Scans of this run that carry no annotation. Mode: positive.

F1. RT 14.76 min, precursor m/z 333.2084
m/z (Th)       Rel. Int. %
-----------------------------
265.1425       4
331.2157       20
333.2083       100

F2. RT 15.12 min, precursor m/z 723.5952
m/z (Th)       Rel. Int. %
-----------------------------
184.1714       5
340.3276       6
469.3363       4
723.5955       100

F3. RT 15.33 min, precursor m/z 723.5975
m/z (Th)       Rel. Int. %
-----------------------------
102.0924       5
340.3257       11
723.5961       100

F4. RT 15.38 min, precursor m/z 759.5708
m/z (Th)       Rel. Int. %
-----------------------------
184.0752       28
340.3230       5
723.5945       100
724.5984       46
725.5974       11

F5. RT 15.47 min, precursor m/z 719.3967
m/z (Th)       Rel. Int. %
-----------------------------
331.1913       4
333.2082       100
334.2124       18
335.2236       2
409.1774       59
410.1820       14

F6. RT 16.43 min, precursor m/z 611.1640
m/z (Th)       Rel. Int. %
-----------------------------
423.0054       18
555.1031       31
556.1014       6
611.1649       100

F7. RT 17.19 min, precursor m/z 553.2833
m/z (Th)       Rel. Int. %
-----------------------------
95.0858        37
277.2177       33
303.2345       30
355.2661       28
369.2826       47
483.3529       29
517.4105       57
535.4213       100
536.4238       39
553.2845       83

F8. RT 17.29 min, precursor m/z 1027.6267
m/z (Th)       Rel. Int. %
-----------------------------
513.3093       31
514.3130       8
537.3090       100
538.3137       23
539.3151       4

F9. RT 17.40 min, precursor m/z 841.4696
m/z (Th)       Rel. Int. %
-----------------------------
351.1517       3
385.1944       12
386.1993       5
387.1880       3
545.2428       12
546.2533       5
547.2486       100
548.2508       36
549.2471       36
550.2467       6

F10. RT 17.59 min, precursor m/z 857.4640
m/z (Th)       Rel. Int. %
-----------------------------
236.9945       8
275.2050       5
293.0199       6
367.1437       7
385.1937       28
386.1987       16
387.1911       8
547.2484       100
548.2494       31
549.2450       27

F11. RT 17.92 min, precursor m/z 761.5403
m/z (Th)       Rel. Int. %
-----------------------------
184.0753       74
315.1975       100
316.2023       14
469.3324       24
470.3392       5

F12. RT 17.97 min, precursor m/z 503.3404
m/z (Th)       Rel. Int. %
-----------------------------
261.1891       3
265.1450       3
503.3396       100

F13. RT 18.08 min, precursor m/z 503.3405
m/z (Th)       Rel. Int. %
-----------------------------
305.1769       4
389.2714       8
503.3394       100

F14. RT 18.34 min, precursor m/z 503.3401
m/z (Th)       Rel. Int. %
-----------------------------
247.1341       4
248.1389       2
287.1649       10
315.1975       2
459.3158       2
501.3231       2
503.3398       100

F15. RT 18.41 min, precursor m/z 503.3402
m/z (Th)       Rel. Int. %
-----------------------------
206.1299       3
247.1355       10
287.1656       2
315.2038       3
459.3133       3
503.3401       100

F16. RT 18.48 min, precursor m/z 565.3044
m/z (Th)       Rel. Int. %
-----------------------------
115.0882       4
157.0997       7
172.1339       8
193.1229       6
237.1130       10
349.2408       4
350.2420       3
434.1914       3
563.3822       24
565.3041       100

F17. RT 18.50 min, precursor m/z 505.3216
m/z (Th)       Rel. Int. %
-----------------------------
195.0027       10
207.1031       100
246.1647       20
247.1328       38
287.1679       9
315.1977       18
333.2063       11
503.3387       97

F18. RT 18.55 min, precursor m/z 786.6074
m/z (Th)       Rel. Int. %
-----------------------------
184.0761       100
786.6100       28

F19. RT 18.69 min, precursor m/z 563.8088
m/z (Th)       Rel. Int. %
-----------------------------
115.0882       21
154.1240       40
157.1001       63
172.1350       100
198.0707       29
209.1341       15
267.1723       23
336.1999       17
424.2057       41
434.1897       18

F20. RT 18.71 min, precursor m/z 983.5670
m/z (Th)       Rel. Int. %
-----------------------------
816.4560       2
856.4786       5
857.4865       4
937.5204       3
938.5175       2
965.5524       7
966.5604       3
983.5638       100

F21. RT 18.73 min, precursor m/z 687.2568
m/z (Th)       Rel. Int. %
-----------------------------
609.2247       3
669.2424       22
670.2461       9
685.4198       2
687.2556       100

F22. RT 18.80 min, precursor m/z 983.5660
m/z (Th)       Rel. Int. %
-----------------------------
856.4796       3
857.4750       4
881.4486       5
882.4673       2
897.4880       6
898.4984       2
937.5320       4
965.5550       5
966.5561       3
983.5664       100

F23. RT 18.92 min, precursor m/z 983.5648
m/z (Th)       Rel. Int. %
-----------------------------
857.4559       5
881.4484       12
983.5630       100

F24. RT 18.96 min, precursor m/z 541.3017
m/z (Th)       Rel. Int. %
-----------------------------
117.0917       8
473.3127       5
495.2965       21
496.3045       7
541.3050       100

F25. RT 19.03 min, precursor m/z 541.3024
m/z (Th)       Rel. Int. %
-----------------------------
117.0922       8
473.3137       5
495.2983       27
496.3015       9
541.3048       100

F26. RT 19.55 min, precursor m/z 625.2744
m/z (Th)       Rel. Int. %
-----------------------------
547.2462       2
575.2328       3
607.2634       39
608.2676       8
625.2711       100

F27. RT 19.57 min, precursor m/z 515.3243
m/z (Th)       Rel. Int. %
-----------------------------
239.0931       40
513.2291       7
515.3270       100

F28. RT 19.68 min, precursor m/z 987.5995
m/z (Th)       Rel. Int. %
-----------------------------
773.4141       2
985.5821       2
987.5955       100

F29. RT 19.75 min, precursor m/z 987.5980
m/z (Th)       Rel. Int. %
-----------------------------
985.5755       1
987.5977       100

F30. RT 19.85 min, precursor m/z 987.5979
m/z (Th)       Rel. Int. %
-----------------------------
659.3653       1
987.5970       100

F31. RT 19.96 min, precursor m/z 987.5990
m/z (Th)       Rel. Int. %
-----------------------------
985.5985       1
987.5963       100

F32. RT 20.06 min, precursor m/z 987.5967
m/z (Th)       Rel. Int. %
-----------------------------
773.4140       1
987.5960       100

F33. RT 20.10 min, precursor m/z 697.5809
m/z (Th)       Rel. Int. %
-----------------------------
157.1242       3
327.2711       29
328.2699       6
623.5042       4
697.5815       100

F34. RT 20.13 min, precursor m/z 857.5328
m/z (Th)       Rel. Int. %
-----------------------------
681.4312       8
682.4329       5
857.5318       100

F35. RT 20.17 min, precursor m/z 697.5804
m/z (Th)       Rel. Int. %
-----------------------------
327.2681       9
328.2718       2
425.3436       2
623.5093       24
624.5063       8
697.5820       100

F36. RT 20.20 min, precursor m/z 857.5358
m/z (Th)       Rel. Int. %
-----------------------------
681.4265       8
855.5161       5
857.5292       100

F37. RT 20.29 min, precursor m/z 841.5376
m/z (Th)       Rel. Int. %
-----------------------------
839.5240       19
841.5373       100

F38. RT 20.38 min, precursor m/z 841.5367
m/z (Th)       Rel. Int. %
-----------------------------
839.5181       14
841.5344       100

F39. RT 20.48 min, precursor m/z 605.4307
m/z (Th)       Rel. Int. %
-----------------------------
171.1008       3
211.1344       4
275.2036       6
277.2216       4
311.2625       4
313.2761       9
349.2389       3
603.4130       24
605.4305       100

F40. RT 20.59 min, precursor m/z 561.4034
m/z (Th)       Rel. Int. %
-----------------------------
561.4039       100

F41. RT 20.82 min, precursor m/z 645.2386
m/z (Th)       Rel. Int. %
-----------------------------
133.0880       4
551.2101       6
569.2173       4
586.2214       3
595.2045       4
596.2073       4
601.2508       4
627.2309       8
643.4168       10
645.2407       100

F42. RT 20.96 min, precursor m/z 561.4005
m/z (Th)       Rel. Int. %
-----------------------------
311.2665       1
561.4044       100

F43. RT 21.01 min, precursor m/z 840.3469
m/z (Th)       Rel. Int. %
-----------------------------
539.2138       3
711.2855       5
797.3256       3
797.8339       3
840.3488       100

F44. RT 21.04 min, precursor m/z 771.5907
m/z (Th)       Rel. Int. %
-----------------------------
115.0880       19
116.0898       2
220.1360       3
408.3229       5
426.3334       4
666.5485       8
667.5431       3
754.5781       3
771.5901       100

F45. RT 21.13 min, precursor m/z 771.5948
m/z (Th)       Rel. Int. %
-----------------------------
115.0873       19
184.0755       6
408.3239       7
513.3701       8
666.5456       7
667.5480       5
771.5914       100

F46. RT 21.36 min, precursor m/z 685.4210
m/z (Th)       Rel. Int. %
-----------------------------
639.3303       5
683.3972       4
685.4212       100

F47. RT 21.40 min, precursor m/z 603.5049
m/z (Th)       Rel. Int. %
-----------------------------
275.2086       39
311.2628       37
313.2776       43
349.2434       41
371.3381       52
403.3616       100
404.3683       37
489.3970       65
585.5011       41
601.4006       47

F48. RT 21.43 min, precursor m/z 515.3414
m/z (Th)       Rel. Int. %
-----------------------------
193.1225       2
225.0779       2
235.0975       10
236.0990       2
237.1133       2
327.1965       1
513.3303       4
515.3403       100

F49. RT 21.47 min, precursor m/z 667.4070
m/z (Th)       Rel. Int. %
-----------------------------
495.2940       3
639.3244       7
665.3983       5
665.4695       4
667.4086       100

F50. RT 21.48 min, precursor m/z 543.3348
m/z (Th)       Rel. Int. %
-----------------------------
117.0934       13
193.1234       100
235.0995       16
237.1127       76
254.1040       52
327.1917       21
329.2134       23
541.3210       33
541.3596       18

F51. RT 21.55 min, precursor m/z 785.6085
m/z (Th)       Rel. Int. %
-----------------------------
115.0875       26
184.0762       86
185.0797       4
220.1303       4
422.3475       4
440.3523       4
680.5662       7
785.6073       100

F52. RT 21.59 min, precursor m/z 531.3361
m/z (Th)       Rel. Int. %
-----------------------------
191.1057       86
225.1124       58
253.1078       65
254.1094       9
329.2125       100
330.2193       23
529.3559       40
531.3369       96

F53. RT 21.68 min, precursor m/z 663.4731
m/z (Th)       Rel. Int. %
-----------------------------
121.1026       2
330.1750       3
661.4598       42
663.4702       100

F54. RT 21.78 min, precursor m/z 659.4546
m/z (Th)       Rel. Int. %
-----------------------------
117.0926       2
297.2418       2
331.2285       3
349.2374       4
350.2462       3
363.2180       6
367.2216       2
657.3213       2
657.4370       51
659.4562       100

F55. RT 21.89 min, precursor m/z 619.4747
m/z (Th)       Rel. Int. %
-----------------------------
301.2176       20
302.2189       5
311.2603       56
312.2637       11
331.2291       43
332.2333       12
341.2497       100
342.2530       25
617.4096       8
617.4385       7

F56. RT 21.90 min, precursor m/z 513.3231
m/z (Th)       Rel. Int. %
-----------------------------
102.0553       11
193.1212       6
219.1025       19
220.1042       3
235.0981       3
237.1125       100
238.1161       12
511.3094       5
511.3430       5
513.3274       17

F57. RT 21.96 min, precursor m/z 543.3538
m/z (Th)       Rel. Int. %
-----------------------------
191.1075       3
207.1008       3
235.0977       4
237.1120       1
251.0920       3
253.1084       35
254.1137       4
331.2298       1
541.3545       2
543.3563       100

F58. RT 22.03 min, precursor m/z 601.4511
m/z (Th)       Rel. Int. %
-----------------------------
273.1873       51
311.2605       51
312.2628       12
347.2263       43
365.2345       9
583.4406       33
584.4387       15
585.4553       11
599.4547       100
601.4579       47

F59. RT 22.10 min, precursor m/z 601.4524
m/z (Th)       Rel. Int. %
-----------------------------
273.1878       59
289.1836       15
291.1967       16
311.2620       49
312.2668       15
347.2278       30
491.3800       15
583.4432       32
599.4553       100
601.4492       63

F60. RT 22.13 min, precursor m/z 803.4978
m/z (Th)       Rel. Int. %
-----------------------------
495.2986       3
803.4995       100

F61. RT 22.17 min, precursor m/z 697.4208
m/z (Th)       Rel. Int. %
-----------------------------
115.0863       3
495.3006       4
695.4542       3
697.4193       100

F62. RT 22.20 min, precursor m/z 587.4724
m/z (Th)       Rel. Int. %
-----------------------------
163.1145       14
257.1927       18
275.2047       24
309.2121       10
311.2589       18
313.2791       15
331.2328       13
557.4956       13
585.4572       17
587.4741       100

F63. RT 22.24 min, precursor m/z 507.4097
m/z (Th)       Rel. Int. %
-----------------------------
95.0859        11
109.1020       9
133.1021       6
135.1204       7
149.1343       14
159.1210       6
195.1423       9
239.2427       10
505.3407       100
507.4093       73

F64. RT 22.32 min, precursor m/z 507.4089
m/z (Th)       Rel. Int. %
-----------------------------
95.0866        6
107.0851       5
135.1185       5
149.1358       11
159.1179       6
195.1433       8
239.2397       6
505.3418       100
505.4134       4
507.4113       75

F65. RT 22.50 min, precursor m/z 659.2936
m/z (Th)       Rel. Int. %
-----------------------------
117.0908       1
265.1443       1
657.4348       1
659.2938       100

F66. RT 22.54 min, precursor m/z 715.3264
m/z (Th)       Rel. Int. %
-----------------------------
533.4269       6
534.4289       5
581.2519       35
582.2432       10
637.3121       100
638.3163       41
639.3112       8
669.3359       9

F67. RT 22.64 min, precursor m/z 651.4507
m/z (Th)       Rel. Int. %
-----------------------------
149.1342       5
195.1403       14
239.2422       8
313.2771       5
339.1842       10
395.2106       10
507.4124       5
607.2676       5
649.4455       13
651.4515       100

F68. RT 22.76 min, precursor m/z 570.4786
m/z (Th)       Rel. Int. %
-----------------------------
114.0546       4
142.0509       11
160.0623       100
161.0667       5
534.4504       3
552.4644       5
570.4780       34

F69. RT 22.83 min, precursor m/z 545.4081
m/z (Th)       Rel. Int. %
-----------------------------
191.1081       1
543.3645       1
543.4100       2
545.4069       100

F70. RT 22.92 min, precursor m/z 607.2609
m/z (Th)       Rel. Int. %
-----------------------------
547.2399       7
548.2448       5
549.2501       1
591.2686       1
605.4216       1
607.2616       100

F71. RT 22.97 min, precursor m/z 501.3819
m/z (Th)       Rel. Int. %
-----------------------------
117.0917       4
175.1338       6
499.3766       3
501.3807       100

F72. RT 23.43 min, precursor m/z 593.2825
m/z (Th)       Rel. Int. %
-----------------------------
532.2533       1
533.2639       2
591.2654       18
591.3775       1
593.2821       100

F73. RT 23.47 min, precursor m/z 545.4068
m/z (Th)       Rel. Int. %
-----------------------------
191.1053       3
253.1079       2
273.1853       1
543.3527       2
545.4047       100

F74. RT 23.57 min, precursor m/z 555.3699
m/z (Th)       Rel. Int. %
-----------------------------
144.1048       7
193.1229       100
194.1270       8
237.1134       59
238.1168       11
511.3711       6
553.3681       7
553.4095       5

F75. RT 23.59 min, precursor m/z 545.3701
m/z (Th)       Rel. Int. %
-----------------------------
191.1068       6
253.1078       7
543.3639       1
545.3718       100

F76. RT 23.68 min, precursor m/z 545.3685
m/z (Th)       Rel. Int. %
-----------------------------
191.1066       9
192.1104       2
253.1079       6
273.1880       2
333.2069       3
545.3725       100

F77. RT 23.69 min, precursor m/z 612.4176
m/z (Th)       Rel. Int. %
-----------------------------
592.2697       3
593.2766       2
610.2788       10
612.4196       100

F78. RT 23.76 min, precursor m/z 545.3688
m/z (Th)       Rel. Int. %
-----------------------------
191.1066       8
207.1043       2
247.1316       2
253.1090       6
273.1901       1
287.1662       1
333.2093       4
545.3718       100

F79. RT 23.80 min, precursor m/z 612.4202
m/z (Th)       Rel. Int. %
-----------------------------
610.2778       5
612.4174       100

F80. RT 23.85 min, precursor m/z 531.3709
m/z (Th)       Rel. Int. %
-----------------------------
193.1224       100
194.1275       7
237.1132       61
238.1142       8
487.3765       4
529.3753       5

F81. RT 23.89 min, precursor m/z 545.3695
m/z (Th)       Rel. Int. %
-----------------------------
191.1031       1
235.0974       2
273.1845       1
333.2062       1
543.3733       2
545.3729       100

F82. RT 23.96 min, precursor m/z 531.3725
m/z (Th)       Rel. Int. %
-----------------------------
193.1231       100
194.1251       8
237.1127       62
238.1151       8
529.3774       25

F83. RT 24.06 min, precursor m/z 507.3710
m/z (Th)       Rel. Int. %
-----------------------------
505.3399       55
507.3705       100

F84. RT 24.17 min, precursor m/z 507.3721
m/z (Th)       Rel. Int. %
-----------------------------
505.3398       42
507.3709       100

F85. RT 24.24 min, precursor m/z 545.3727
m/z (Th)       Rel. Int. %
-----------------------------
191.1074       2
253.1064       2
543.3932       1
545.3719       100

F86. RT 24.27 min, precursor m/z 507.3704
m/z (Th)       Rel. Int. %
-----------------------------
505.3400       95
507.3699       100

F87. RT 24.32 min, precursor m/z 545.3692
m/z (Th)       Rel. Int. %
-----------------------------
191.1044       3
209.1189       2
543.3627       2
545.3710       100

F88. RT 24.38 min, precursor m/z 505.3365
m/z (Th)       Rel. Int. %
-----------------------------
503.3239       4
505.3394       100

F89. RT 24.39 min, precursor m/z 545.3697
m/z (Th)       Rel. Int. %
-----------------------------
191.1081       4
195.1059       3
253.1066       2
543.3669       2
545.3725       100

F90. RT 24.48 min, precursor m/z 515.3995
m/z (Th)       Rel. Int. %
-----------------------------
447.2920       5
515.3987       100

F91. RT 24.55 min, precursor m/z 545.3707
m/z (Th)       Rel. Int. %
-----------------------------
191.1051       3
253.1084       3
545.3718       100

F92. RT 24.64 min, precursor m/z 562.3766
m/z (Th)       Rel. Int. %
-----------------------------
561.3701       67
561.3936       70
562.3741       100
562.8731       43

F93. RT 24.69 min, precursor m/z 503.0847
m/z (Th)       Rel. Int. %
-----------------------------
116.0538       49
117.0930       8
172.1177       100
173.1206       18
501.3806       67

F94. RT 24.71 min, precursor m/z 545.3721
m/z (Th)       Rel. Int. %
-----------------------------
544.3618       1
545.3716       100

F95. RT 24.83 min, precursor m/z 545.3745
m/z (Th)       Rel. Int. %
-----------------------------
543.3517       1
545.3706       100

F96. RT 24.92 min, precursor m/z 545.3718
m/z (Th)       Rel. Int. %
-----------------------------
543.3842       4
545.3714       100

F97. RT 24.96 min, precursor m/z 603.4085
m/z (Th)       Rel. Int. %
-----------------------------
603.4128       100

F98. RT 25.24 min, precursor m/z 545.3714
m/z (Th)       Rel. Int. %
-----------------------------
543.3655       2
545.3709       100

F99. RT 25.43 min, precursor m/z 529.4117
m/z (Th)       Rel. Int. %
-----------------------------
117.0915       6
527.4350       5
529.4138       100

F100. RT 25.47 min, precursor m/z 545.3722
m/z (Th)       Rel. Int. %
-----------------------------
543.3568       2
545.3715       100

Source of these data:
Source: Desmonostoc sp.
Acquired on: impact
Preparation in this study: Cyanobacterial extracts fractionated by activity-guided chromatography; bioactive fractions analysed by LC-HRMS/MS (Bruker impact QTOF) and GNPS dereplication.
Fraction: BB1
Strain: Cc2 (strain 142)
Title: Fractionation of strain 142 and 5
